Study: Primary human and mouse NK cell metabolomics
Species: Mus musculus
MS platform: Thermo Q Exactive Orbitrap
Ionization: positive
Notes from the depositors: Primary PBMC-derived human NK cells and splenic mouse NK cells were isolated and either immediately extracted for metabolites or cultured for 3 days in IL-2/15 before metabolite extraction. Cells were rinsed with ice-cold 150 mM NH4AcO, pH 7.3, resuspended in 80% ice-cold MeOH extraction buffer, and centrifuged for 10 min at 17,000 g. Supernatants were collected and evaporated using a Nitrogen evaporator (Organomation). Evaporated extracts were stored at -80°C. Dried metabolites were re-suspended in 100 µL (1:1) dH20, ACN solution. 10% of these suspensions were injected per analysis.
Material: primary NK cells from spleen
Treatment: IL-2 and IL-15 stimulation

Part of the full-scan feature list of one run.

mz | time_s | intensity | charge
232.154 | 386 | 5.2e3 | -
301.164 | 386 | 5.2e3 | -
214.107 | 386 | 3.8e3 | -
194.048 | 386 | 3.7e3 | -
405.169 | 386 | 3.2e3 | -
231.159 | 386 | 3.0e3 | -
167.118 | 386 | 2.9e3 | -
257.222 | 389 | 8.7e3 | -
274.201 | 389 | 3.3e3 | -
224.186 | 389 | 3.2e3 | -
332.206 | 389 | 3.2e3 | -
157.122 | 389 | 3.2e3 | -
167.082 | 389 | 3.1e3 | -
141.102 | 389 | 3.0e3 | -
227.175 | 389 | 2.7e3 | -
116.067 | 391 | 1.4e4 | -
157.097 | 391 | 1.3e4 | -
197.136 | 391 | 9.3e3 | -
223.144 | 391 | 4.3e3 | -
232.191 | 391 | 4.2e3 | -
212.112 | 394 | 8.8e3 | -
236.164 | 394 | 4.9e3 | -
437.345 | 394 | 4.3e3 | -
271.190 | 394 | 3.5e3 | -
269.175 | 394 | 3.3e3 | -
448.210 | 394 | 3.2e3 | -
163.075 | 394 | 2.9e3 | -
174.149 | 394 | 2.7e3 | -
89.060 | 396 | 4.8e3 | -
176.092 | 396 | 4.0e3 | -
269.138 | 396 | 3.8e3 | -
221.074 | 396 | 3.2e3 | -
227.164 | 396 | 2.7e3 | -
318.154 | 396 | 2.5e3 | -
538.162 | 398 | 4.4e3 | -
283.153 | 398 | 3.0e3 | -
174.033 | 400 | 1.4e4 | -
149.128 | 400 | 1.1e4 | -
333.168 | 400 | 6.6e3 | -
193.002 | 400 | 4.6e3 | -
